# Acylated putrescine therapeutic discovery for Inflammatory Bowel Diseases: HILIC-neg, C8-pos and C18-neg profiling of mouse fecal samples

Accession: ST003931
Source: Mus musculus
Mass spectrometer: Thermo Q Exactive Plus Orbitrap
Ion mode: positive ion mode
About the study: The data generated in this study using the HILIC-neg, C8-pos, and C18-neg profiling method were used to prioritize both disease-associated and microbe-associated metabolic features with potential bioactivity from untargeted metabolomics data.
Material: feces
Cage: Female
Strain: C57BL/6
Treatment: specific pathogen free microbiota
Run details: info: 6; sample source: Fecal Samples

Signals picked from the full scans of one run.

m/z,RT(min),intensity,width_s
447.914,3.93,1.1e6,4
327.078,3.93,9.5e5,5
449.911,3.93,8.9e5,4
762.520,3.93,8.9e5,3
466.352,3.93,8.5e5,5
806.545,3.93,5.1e5,3
513.318,3.93,4.8e5,6
368.264,3.93,4.7e5,2
381.763,3.93,4.6e5,3
359.750,3.93,3.8e5,2
1073.591,3.93,3.2e5,5
412.290,3.93,1.4e6,3
445.917,3.93,5.1e5,4
452.870,3.93,5.0e5,3
333.204,3.93,4.2e5,5
240.232,3.93,3.8e5,6
436.878,3.93,3.5e5,4
434.303,3.93,1.5e6,3
387.192,3.93,7.3e5,3
451.908,3.93,4.2e5,4
270.242,3.93,3.1e5,6
546.309,3.94,1.8e6,3
365.277,3.94,5.9e5,3
302.214,3.94,4.9e5,5
500.342,3.94,5.9e5,5
395.294,3.95,7.2e5,3
478.329,3.95,7.1e5,3
483.308,3.95,6.9e5,4
478.273,3.95,4.7e5,3
508.363,3.95,3.7e5,7
237.075,3.95,3.4e5,4
382.294,3.95,3.3e5,17
335.219,3.95,9.0e5,6
270.206,3.95,6.5e5,6
575.325,3.95,6.2e5,3
454.867,3.95,3.7e5,3
310.201,3.95,3.7e5,5
724.388,3.96,1.2e6,3
413.266,3.96,8.5e5,8
497.324,3.96,4.3e5,6
313.237,3.96,6.0e5,13
257.174,3.96,3.8e5,5
499.338,3.97,8.8e5,5
702.460,3.97,4.9e5,4
746.489,3.97,3.2e5,4
589.302,3.97,4.3e5,3
453.368,3.97,1.2e6,4
468.368,3.97,1.0e6,4
459.347,3.97,7.2e5,8
500.304,3.97,6.8e5,2
323.221,3.97,6.1e5,3
404.275,3.97,3.9e5,4
433.330,3.97,3.0e5,7
415.320,3.98,8.5e5,3
227.200,3.98,3.0e5,14
439.353,3.98,1.1e6,3
387.357,3.98,9.4e5,3
423.325,3.98,8.1e5,5
556.331,3.98,6.2e5,3
406.263,3.98,4.4e5,3
478.352,3.98,3.2e5,6
441.338,3.99,1.2e6,11
286.237,3.99,4.8e5,7
454.372,3.99,3.0e5,4
815.565,4.00,1.3e6,3
235.169,4.00,1.3e6,5
330.263,4.00,7.3e5,7
408.394,4.00,6.5e5,3
797.556,4.00,5.0e5,3
367.245,4.00,4.2e5,7
469.372,4.00,3.7e5,5
437.302,4.00,3.4e5,6
424.329,4.00,3.2e5,4
321.242,4.00,3.2e5,7
421.309,4.00,3.1e5,8
343.153,4.00,3.1e5,5
397.285,4.00,1.6e6,4
295.226,4.00,1.0e6,12
968.509,4.00,8.7e5,3
693.438,4.00,8.7e5,3
733.513,4.00,7.8e5,4
242.284,4.00,5.4e5,3
388.771,4.00,5.4e5,3
475.342,4.00,5.0e5,3
299.161,4.00,4.9e5,4
358.294,4.00,4.7e5,4
410.784,4.00,3.7e5,4
595.374,4.00,3.7e5,3
405.300,4.00,3.3e5,4
493.279,4.00,3.1e5,2
525.306,4.01,8.5e5,3
398.326,4.01,6.8e5,6
485.310,4.01,6.4e5,3
345.263,4.01,3.7e5,4
271.226,4.01,3.5e5,6
485.338,4.01,1.4e6,3
821.554,4.01,1.2e6,5
327.252,4.01,1.0e6,4
776.536,4.01,9.9e5,3
816.601,4.01,7.4e5,3
493.823,4.01,3.1e5,3
238.143,4.01,7.7e5,3
415.282,4.01,7.5e5,7
458.347,4.01,5.7e5,3
499.264,4.01,4.8e5,7
455.327,4.01,3.7e5,3
221.117,4.02,1.3e6,4
388.342,4.02,1.1e6,8
392.315,4.02,1.0e6,6
820.560,4.02,4.2e5,3
291.195,4.02,4.1e5,5
864.588,4.02,4.1e5,3
366.758,4.02,4.0e5,2
362.289,4.02,3.7e5,4
783.574,4.02,3.1e5,5
507.350,4.02,1.1e6,3
485.839,4.02,1.1e6,3
823.568,4.02,1.0e6,7
591.317,4.02,6.9e5,4
529.363,4.02,4.6e5,3
550.387,4.02,3.5e5,3
470.348,4.02,3.2e5,4
254.247,4.02,3.0e5,6
344.315,4.03,4.9e5,8
366.299,4.03,3.6e5,8
552.262,4.03,3.5e5,2
715.494,4.03,3.1e5,2
877.509,4.03,2.9e5,4
228.268,4.03,8.4e5,4
346.331,4.03,4.0e5,2
420.300,4.03,3.7e5,3
507.323,4.03,3.0e5,3
409.342,4.04,5.6e5,3
394.294,4.04,5.0e5,3
498.287,4.04,4.1e5,2
223.063,4.04,6.5e5,5
359.285,4.04,4.5e5,8
297.082,4.04,3.5e5,4
301.141,4.05,6.2e5,8
492.405,4.05,3.1e5,2
508.272,4.05,1.6e6,4
411.282,4.05,6.8e5,5
848.046,4.05,3.4e5,6
900.524,4.05,3.0e5,2
507.263,4.05,1.2e6,7
861.546,4.05,1.1e6,7
632.913,4.05,8.6e5,5
669.490,4.05,7.9e5,4
898.525,4.05,7.8e5,3
760.505,4.05,5.5e5,4
490.389,4.05,3.8e5,1
384.394,4.05,3.6e5,5
883.572,4.05,3.5e5,2
493.247,4.06,1.2e6,6
860.604,4.06,7.2e5,5
836.550,4.06,6.8e5,3
433.295,4.06,3.9e5,5
315.195,4.06,3.8e5,5
337.252,4.06,1.6e6,5
848.623,4.06,7.5e5,4
847.546,4.06,6.5e5,6
339.268,4.06,6.2e5,6
245.153,4.06,5.2e5,3
247.169,4.06,4.6e5,7
643.403,4.06,3.5e5,6
781.560,4.07,1.3e6,3
682.560,4.07,7.1e5,3
285.225,4.07,6.4e5,5
875.632,4.07,5.7e5,3
692.508,4.07,4.4e5,6
714.490,4.07,4.4e5,6
319.241,4.07,3.8e5,4
364.284,4.07,3.7e5,8
259.169,4.07,3.6e5,2
897.522,4.07,1.4e6,5
924.542,4.07,1.2e6,4
837.057,4.07,1.2e6,3
703.410,4.07,8.5e5,3
956.612,4.07,8.5e5,3
450.357,4.07,7.6e5,5
444.368,4.07,5.4e5,3
865.560,4.07,4.4e5,4
861.607,4.07,4.1e5,5
275.200,4.07,3.4e5,4
261.184,4.07,3.1e5,5
478.338,4.07,2.9e5,4
453.368,4.08,1.5e6,4
899.521,4.08,5.4e5,5
338.255,4.08,5.0e5,4
332.279,4.08,4.4e5,5
494.249,4.08,3.7e5,4
507.377,4.08,3.4e5,3
632.412,4.08,1.6e6,3
514.332,4.08,8.8e5,4
313.216,4.08,4.8e5,2
259.190,4.09,1.3e6,5
540.382,4.09,1.1e6,3
858.538,4.09,6.8e5,3
424.341,4.09,6.7e5,2
420.331,4.09,6.1e5,3
751.480,4.09,5.9e5,3
465.321,4.09,3.9e5,2
890.615,4.09,1.8e6,3
748.531,4.09,1.1e6,5
598.337,4.09,7.4e5,3
522.845,4.09,7.1e5,3
376.305,4.09,6.7e5,6
878.603,4.09,4.5e5,4
249.185,4.09,1.4e6,5
862.548,4.09,5.9e5,8
454.372,4.09,5.2e5,3
428.298,4.09,5.2e5,4
457.367,4.09,4.3e5,6
447.239,4.09,3.8e5,6
548.324,4.09,3.6e5,2
558.886,4.09,3.1e5,3
464.319,4.10,8.5e5,3
395.780,4.10,7.2e5,3
417.792,4.10,4.3e5,2
544.857,4.10,3.1e5,1
426.807,4.10,1.3e6,3
404.292,4.10,1.3e6,3
615.363,4.10,1.0e6,4
361.237,4.10,8.7e5,3
790.551,4.10,8.6e5,4
438.320,4.10,8.4e5,8
446.308,4.10,5.3e5,2
522.288,4.10,4.2e5,2
922.629,4.10,4.1e5,2
514.358,4.11,1.8e6,3
310.201,4.11,1.2e6,4
536.371,4.11,1.1e6,3
468.332,4.11,1.1e6,7
484.363,4.11,7.8e5,5
386.326,4.11,7.7e5,8
558.384,4.11,6.6e5,3
499.264,4.11,6.4e5,3
620.319,4.11,5.5e5,5
694.560,4.11,4.7e5,3
298.346,4.11,4.2e5,6
350.305,4.11,4.0e5,7
374.769,4.11,3.6e5,2
536.344,4.11,3.2e5,3
271.190,4.11,4.7e5,7
493.348,4.11,3.7e5,3
706.560,4.11,3.6e5,5
414.321,4.12,1.1e6,4
396.311,4.12,1.1e6,3
486.212,4.12,8.3e5,3
504.312,4.13,1.2e6,4
256.227,4.13,1.0e6,3
352.321,4.13,8.4e5,6
644.358,4.13,5.6e5,3
384.310,4.13,5.0e5,11
269.247,4.13,4.9e5,4
369.319,4.13,3.2e5,7
298.274,4.13,1.1e6,4
633.356,4.13,8.6e5,3
302.269,4.13,5.7e5,5
273.185,4.13,6.5e5,6
280.263,4.13,6.2e5,4
423.326,4.13,3.1e5,12
296.258,4.13,3.0e5,6
253.216,4.14,7.5e5,7
285.242,4.14,1.7e6,5
271.226,4.14,5.6e5,5
418.291,4.14,4.6e5,6
517.350,4.14,3.8e5,6
339.250,4.14,3.6e5,5
566.871,4.14,3.5e5,5
272.294,4.15,1.3e6,7
293.209,4.15,1.0e6,5
440.303,4.15,8.6e5,5
247.227,4.15,5.7e5,9
499.339,4.15,4.3e5,6
473.324,4.15,3.0e5,6
503.370,4.15,5.5e5,6
368.316,4.16,1.2e6,7
397.310,4.16,5.4e5,5
462.317,4.16,5.1e5,4
372.311,4.17,1.1e6,3
390.297,4.17,6.9e5,5
447.310,4.17,5.5e5,12
320.256,4.17,3.5e5,6
324.251,4.17,3.0e5,5
284.294,4.17,7.7e5,7
551.865,4.17,6.8e5,4
241.216,4.17,3.4e5,13
332.331,4.18,1.8e6,3
490.389,4.18,4.1e5,3
286.274,4.18,7.3e5,9
543.353,4.18,4.2e5,4
480.353,4.19,6.8e5,3
367.332,4.19,5.4e5,3
413.266,4.19,5.4e5,5
470.384,4.19,3.8e5,3
285.206,4.20,1.5e6,7
310.271,4.20,6.7e5,4
308.256,4.20,6.3e5,5
499.375,4.20,4.4e5,3
494.420,4.20,4.2e5,3
456.330,4.20,4.2e5,5
564.394,4.20,3.1e5,3
433.314,4.20,1.5e6,5
521.868,4.20,1.3e6,4
237.075,4.20,7.5e5,17
587.405,4.20,5.5e5,4
296.219,4.20,4.9e5,15
544.383,4.20,3.8e5,4
238.067,4.20,3.6e5,18
574.380,4.20,3.2e5,4
565.392,4.22,1.2e6,4
433.815,4.22,8.1e5,4
412.304,4.22,6.3e5,5
573.879,4.22,5.4e5,4
424.800,4.22,3.3e5,5
848.593,4.22,3.2e5,4
317.208,4.22,1.4e6,6
540.335,4.22,3.3e5,3
308.279,4.22,3.2e5,10
340.282,4.22,8.4e5,3
582.342,4.22,6.9e5,4
257.211,4.23,1.5e6,3
946.528,4.23,4.4e5,4
510.286,4.23,3.3e5,4
275.221,4.23,1.0e6,3
351.252,4.23,6.2e5,3
355.340,4.23,5.3e5,9
291.253,4.23,3.8e5,10
599.369,4.24,9.1e5,4
273.206,4.24,6.0e5,7
595.892,4.24,4.5e5,4
604.324,4.24,3.6e5,8
310.237,4.25,1.6e6,3
502.316,4.25,4.9e5,3
485.289,4.25,3.8e5,3
393.308,4.25,4.0e5,6
329.211,4.25,3.8e5,5
367.245,4.26,4.0e5,4
371.326,4.26,1.2e6,6
491.337,4.26,6.2e5,5
481.329,4.26,5.2e5,9
422.326,4.26,3.9e5,9
357.147,4.27,5.3e5,6
469.325,4.27,1.0e6,5
335.165,4.27,8.7e5,6
513.351,4.27,4.0e5,5
342.336,4.28,7.9e5,8
449.154,4.28,3.5e5,16
580.886,4.28,6.3e5,5
366.300,4.28,6.3e5,9
291.195,4.29,4.4e5,3
572.374,4.29,2.9e5,4
437.373,4.30,1.3e6,4
497.323,4.30,4.2e5,14
459.357,4.30,4.1e5,3
467.384,4.30,4.3e5,3
373.294,4.31,8.6e5,7
305.252,4.31,3.4e5,5
459.310,4.31,3.0e5,4
398.326,4.32,1.4e6,5
602.900,4.32,6.9e5,4
594.413,4.32,1.3e6,4
616.426,4.32,6.4e5,4
309.203,4.32,3.2e5,5
483.308,4.33,1.2e6,6
287.221,4.33,1.2e6,5
374.343,4.33,3.9e5,7
318.264,4.33,3.0e5,5
464.358,4.33,4.1e5,4
487.375,4.33,3.0e5,5
255.232,4.34,1.5e6,6
284.331,4.34,9.9e5,3
862.609,4.34,8.7e5,6
431.808,4.34,8.0e5,5
237.221,4.34,7.2e5,6
374.362,4.34,5.4e5,3
404.337,4.34,4.6e5,6
396.280,4.34,1.1e6,6
375.253,4.34,6.8e5,5
386.326,4.34,4.7e5,7
594.309,4.34,3.8e5,3
462.335,4.34,1.5e6,5
319.224,4.35,1.6e6,9
390.321,4.35,1.4e6,7
403.232,4.35,5.4e5,5
397.235,4.35,5.2e5,5
368.259,4.35,4.7e5,8
392.278,4.35,4.4e5,5
311.257,4.35,3.0e5,11
501.355,4.36,1.1e6,7
624.912,4.36,6.7e5,5
372.347,4.38,1.5e6,12
394.329,4.38,1.2e6,7
625.414,4.38,4.7e5,5
476.331,4.38,4.3e5,9
443.351,4.38,8.0e5,8
346.277,4.38,6.1e5,12
529.457,4.38,4.2e5,4
461.362,4.38,3.5e5,6
